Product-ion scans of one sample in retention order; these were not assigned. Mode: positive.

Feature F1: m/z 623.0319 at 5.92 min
331.9435,0.12
393.9640,0.25
413.9711,0.14
415.9659,0.15
455.9830,0.21
475.9901,0.23
477.9857,0.38
540.0045,0.99
558.0151,0.33
623.0321,1.00

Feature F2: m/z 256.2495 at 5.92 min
74.0270,0.03
88.0462,0.06
102.0629,0.17
116.0807,0.06
158.1296,0.02
186.1636,0.04
256.2487,1.00

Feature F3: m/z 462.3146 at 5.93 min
225.0238,0.01
350.1849,0.16
351.1833,0.03
352.1975,0.02
381.2806,0.01
403.3112,0.01
459.3346,0.01
462.3149,1.00

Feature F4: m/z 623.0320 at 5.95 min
393.9626,0.19
413.9704,0.12
415.9660,0.13
455.9828,0.18
475.9890,0.19
477.9854,0.37
540.0037,0.94
541.0073,0.10
558.0145,0.29
623.0317,1.00

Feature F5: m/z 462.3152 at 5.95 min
120.0589,0.01
223.0441,0.01
225.0283,0.01
299.0502,0.01
350.1847,0.12
351.1853,0.03
352.1969,0.02
462.3137,1.00

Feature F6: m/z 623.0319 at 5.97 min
331.9441,0.12
393.9629,0.21
413.9714,0.12
415.9668,0.11
455.9830,0.17
475.9895,0.21
477.9863,0.35
540.0039,0.90
558.0148,0.30
623.0314,1.00

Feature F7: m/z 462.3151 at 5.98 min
333.1596,0.01
350.1841,0.14
351.1867,0.03
352.1955,0.02
381.2869,0.01
459.3033,0.02
459.3476,0.02
462.3140,1.00

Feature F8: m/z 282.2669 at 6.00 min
69.0359,0.67
83.0542,1.00
95.0565,0.81
97.0352,0.73
97.0718,0.90
100.0472,0.58
107.0577,0.58
114.0644,0.54
121.0746,0.66
135.0923,0.91

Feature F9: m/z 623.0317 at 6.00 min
331.9445,0.10
393.9649,0.18
413.9692,0.12
415.9655,0.12
455.9825,0.18
475.9901,0.18
477.9856,0.37
540.0042,0.87
558.0146,0.31
623.0309,1.00

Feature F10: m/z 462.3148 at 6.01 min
299.0525,0.01
350.1842,0.09
351.1919,0.02
352.2027,0.02
353.2059,0.01
381.2905,0.01
459.3054,0.02
459.3534,0.03
462.3138,1.00

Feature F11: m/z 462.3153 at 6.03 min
299.0488,0.02
350.1867,0.12
459.3105,0.03
459.3546,0.04
460.3372,0.02
462.3147,1.00

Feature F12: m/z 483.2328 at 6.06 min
142.9147,0.53
283.2551,0.03
329.2319,0.02
483.2323,1.00

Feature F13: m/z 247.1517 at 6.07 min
107.0323,0.08
120.0559,0.06
122.0570,0.04
124.0611,1.00
125.0628,0.12
148.0635,0.37
149.0670,0.05
154.0479,0.06
165.0924,0.17

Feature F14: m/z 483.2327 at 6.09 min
142.9142,0.74
144.9099,0.05
160.9277,0.05
171.0401,0.07
329.2359,0.10
483.2343,1.00

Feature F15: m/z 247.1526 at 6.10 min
98.0292,0.05
107.0323,0.16
120.0537,0.06
124.0613,1.00
148.0645,0.33
153.0416,0.06
154.0506,0.14
165.0905,0.14

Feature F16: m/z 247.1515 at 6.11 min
83.0292,0.08
107.0318,0.11
120.0537,0.09
124.0610,1.00
125.0644,0.05
148.0638,0.23
165.0932,0.07

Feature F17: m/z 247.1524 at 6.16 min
83.0301,0.06
98.0311,0.05
120.0557,0.12
124.0611,1.00
148.0643,0.17
149.0657,0.09
154.0538,0.07
165.0909,0.06

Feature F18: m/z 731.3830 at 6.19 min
194.9852,0.02
211.0622,0.02
520.2971,0.07
521.3013,0.02
675.3165,0.04
676.3177,0.03
714.3776,0.06
715.3805,0.03
716.3672,0.01
731.3818,1.00

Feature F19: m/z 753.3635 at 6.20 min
558.2746,0.02
559.2821,0.01
753.3648,1.00

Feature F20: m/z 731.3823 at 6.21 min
194.9832,0.02
195.0659,0.02
211.0607,0.02
520.2970,0.08
521.2999,0.02
675.3172,0.03
676.3230,0.02
714.3787,0.06
715.3846,0.03
731.3827,1.00

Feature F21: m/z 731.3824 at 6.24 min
194.9856,0.02
195.0653,0.01
211.0621,0.03
520.2991,0.06
521.3039,0.02
675.3187,0.04
676.3178,0.02
714.3784,0.08
715.3821,0.04
731.3828,1.00

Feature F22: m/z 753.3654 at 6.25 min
558.2680,0.01
559.2775,0.01
753.3645,1.00

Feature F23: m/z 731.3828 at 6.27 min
184.0529,0.05
194.9837,0.18
520.3001,0.05
522.3062,0.03
537.4923,0.06
644.0052,0.07
675.3271,0.08
676.3233,0.04
714.3696,0.06
731.3829,1.00

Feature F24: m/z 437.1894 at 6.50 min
171.0397,0.05
437.1871,1.00

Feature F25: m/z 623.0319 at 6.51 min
331.9444,0.13
393.9644,0.23
413.9707,0.13
415.9668,0.14
455.9839,0.19
475.9893,0.21
477.9858,0.39
540.0040,1.00
558.0153,0.32
623.0315,0.97

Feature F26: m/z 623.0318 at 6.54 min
393.9626,0.26
413.9707,0.13
415.9659,0.15
455.9833,0.21
475.9893,0.25
477.9853,0.38
540.0040,0.95
541.0071,0.12
558.0146,0.32
623.0309,1.00

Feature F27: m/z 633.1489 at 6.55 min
194.9842,0.02
223.0468,0.03
225.0441,0.01
287.0008,0.02
301.0533,0.01
355.0579,0.02
356.0613,0.02
357.0609,0.03
358.0580,0.03
633.1495,1.00

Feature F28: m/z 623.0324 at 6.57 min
331.9451,0.13
393.9632,0.24
413.9706,0.15
415.9653,0.13
455.9830,0.21
475.9897,0.23
477.9859,0.41
540.0036,0.97
558.0151,0.34
623.0315,1.00

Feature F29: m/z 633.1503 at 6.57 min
223.0469,0.03
225.0284,0.02
284.9982,0.02
285.9941,0.02
286.9960,0.04
355.0605,0.03
356.0623,0.03
357.0622,0.05
360.0241,0.02
633.1511,1.00

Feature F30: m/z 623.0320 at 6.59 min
331.9447,0.12
393.9639,0.23
413.9716,0.14
415.9669,0.14
455.9828,0.21
475.9893,0.25
477.9852,0.42
540.0042,0.99
558.0148,0.36
623.0321,1.00

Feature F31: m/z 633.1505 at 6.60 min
194.9847,0.03
223.0465,0.04
225.0394,0.02
286.9968,0.03
299.0497,0.02
301.0500,0.02
355.0607,0.03
356.0612,0.02
357.0604,0.08
633.1499,1.00

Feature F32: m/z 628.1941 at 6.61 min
223.0495,0.37
224.0489,0.18
281.0385,0.21
284.9974,0.42
299.0509,0.96
355.0618,1.00
356.0644,0.44
357.0536,0.20
371.0934,0.22
625.0366,0.51

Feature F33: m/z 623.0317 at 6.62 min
331.9444,0.12
393.9648,0.25
413.9703,0.16
415.9674,0.16
455.9820,0.19
475.9900,0.23
477.9858,0.39
540.0038,0.98
558.0150,0.33
623.0317,1.00

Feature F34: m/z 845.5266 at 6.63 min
212.1899,0.01
523.4704,0.01
683.4656,0.02
845.5276,1.00

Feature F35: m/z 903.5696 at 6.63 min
711.4384,0.01
845.5222,0.05
846.5454,0.02
901.5552,0.01
903.5695,1.00

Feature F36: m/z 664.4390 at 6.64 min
127.0131,0.07
145.0255,0.18
197.1723,0.08
211.1876,0.17
341.2237,0.13
355.2400,0.14
369.2520,0.11
495.4371,0.46
496.4406,0.10
664.4405,1.00

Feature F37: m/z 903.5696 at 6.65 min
187.0381,0.01
223.1941,0.01
386.2472,0.01
437.1871,0.01
845.5259,0.04
846.5389,0.01
847.5410,0.01
901.5587,0.01
903.5701,1.00

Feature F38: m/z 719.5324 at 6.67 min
127.0132,0.13
187.0411,1.00
188.0429,0.08
194.9845,0.33
205.1767,0.07
223.1877,0.07
241.1997,0.08
299.2473,0.15
385.2504,0.21
717.5025,0.23

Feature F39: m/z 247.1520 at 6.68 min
83.0286,0.07
107.0328,0.10
120.0538,0.08
124.0610,1.00
125.0645,0.07
148.0644,0.25
165.0928,0.16

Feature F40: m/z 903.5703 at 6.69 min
194.9864,0.01
385.2442,0.01
769.4754,0.01
845.5264,0.02
846.5349,0.02
847.5231,0.01
901.5501,0.04
903.5689,1.00

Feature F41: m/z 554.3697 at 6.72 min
211.1251,0.06
283.2520,0.08
543.7824,0.05
551.5161,0.07
551.6287,0.09
552.2803,0.08
552.5066,0.05
552.6088,0.06
552.7794,0.10
554.3692,1.00

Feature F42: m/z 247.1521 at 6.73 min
107.0327,0.07
120.0547,0.05
124.0610,1.00
148.0636,0.27
165.0928,0.10

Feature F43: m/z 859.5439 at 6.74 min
859.5432,1.00
859.7014,0.01

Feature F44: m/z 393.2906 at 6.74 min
149.0003,1.00
167.0143,0.07
391.1862,0.07
391.2683,0.11
393.2887,0.25

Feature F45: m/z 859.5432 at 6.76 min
194.9852,0.01
859.5425,1.00

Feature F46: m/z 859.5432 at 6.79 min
857.1939,0.01
859.5428,1.00

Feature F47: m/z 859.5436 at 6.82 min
857.1988,0.01
859.5438,1.00

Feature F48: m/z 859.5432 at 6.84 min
194.9841,0.01
857.1837,0.01
857.2207,0.01
859.5433,1.00

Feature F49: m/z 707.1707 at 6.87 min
194.9844,0.38
195.9852,0.04
223.0456,0.04
355.0596,0.06
357.0572,0.07
359.0187,0.04
509.4521,0.05
510.4582,0.07
704.4597,0.04
707.1699,1.00

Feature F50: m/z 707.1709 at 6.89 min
194.9839,0.20
223.0474,0.03
299.0512,0.04
301.0487,0.04
355.0623,0.04
356.0640,0.04
357.0603,0.07
431.0820,0.03
510.4597,0.03
707.1701,1.00

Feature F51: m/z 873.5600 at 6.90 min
194.9829,0.02
704.4538,0.01
707.1683,0.01
708.1484,0.01
709.1851,0.01
711.4144,0.01
726.4386,0.01
871.5379,0.01
871.6154,0.01
873.5590,1.00

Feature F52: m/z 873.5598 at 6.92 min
194.9841,0.02
509.4484,0.01
873.5586,1.00

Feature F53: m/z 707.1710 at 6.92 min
194.9842,0.21
223.0474,0.03
299.0512,0.03
355.0604,0.04
356.0598,0.04
357.0607,0.05
361.0204,0.04
373.0906,0.03
510.4556,0.03
707.1698,1.00

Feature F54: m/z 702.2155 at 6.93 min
194.9845,1.00
223.0480,0.23
284.9984,0.23
299.0506,0.31
355.0618,0.76
356.0623,0.25
357.0607,0.13
359.0200,0.31
371.0948,0.20
509.4523,0.20

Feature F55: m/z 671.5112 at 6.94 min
81.0020,0.17
109.0021,0.24
109.0756,0.18
123.0903,0.19
183.0456,0.21
285.2290,0.51
299.2467,1.00
355.2395,0.84
356.2456,0.18
369.2567,0.44

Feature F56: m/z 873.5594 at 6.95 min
194.9843,0.01
873.5590,1.00

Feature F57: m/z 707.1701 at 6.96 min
194.9849,0.82
195.9894,0.07
355.0594,0.06
509.4499,0.10
510.4547,0.15
537.4863,0.07
551.3299,0.11
646.4567,0.05
704.4559,0.13
707.1702,1.00

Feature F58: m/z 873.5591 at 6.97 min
194.9836,0.01
873.5588,1.00

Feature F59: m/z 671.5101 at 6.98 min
95.0558,0.20
109.0005,0.28
127.0125,0.28
211.1883,0.38
285.2300,1.00
286.2330,0.20
299.2487,0.68
355.2394,0.79
369.2544,0.74
370.2570,0.40

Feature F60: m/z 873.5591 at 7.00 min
194.9846,0.01
873.5590,1.00

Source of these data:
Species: Micrococcus sp.
Mass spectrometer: impact HD
Preparation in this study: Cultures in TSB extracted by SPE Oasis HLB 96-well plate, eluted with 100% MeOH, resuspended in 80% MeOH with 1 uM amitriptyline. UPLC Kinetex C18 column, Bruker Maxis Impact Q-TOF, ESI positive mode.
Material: culture extract of skin isolate
Medium: TSB
Setting: human skin isolate
Extract: SPE HLB, 100% MeOH elution
Project: Human Skin Microbiome Isolates
Tags: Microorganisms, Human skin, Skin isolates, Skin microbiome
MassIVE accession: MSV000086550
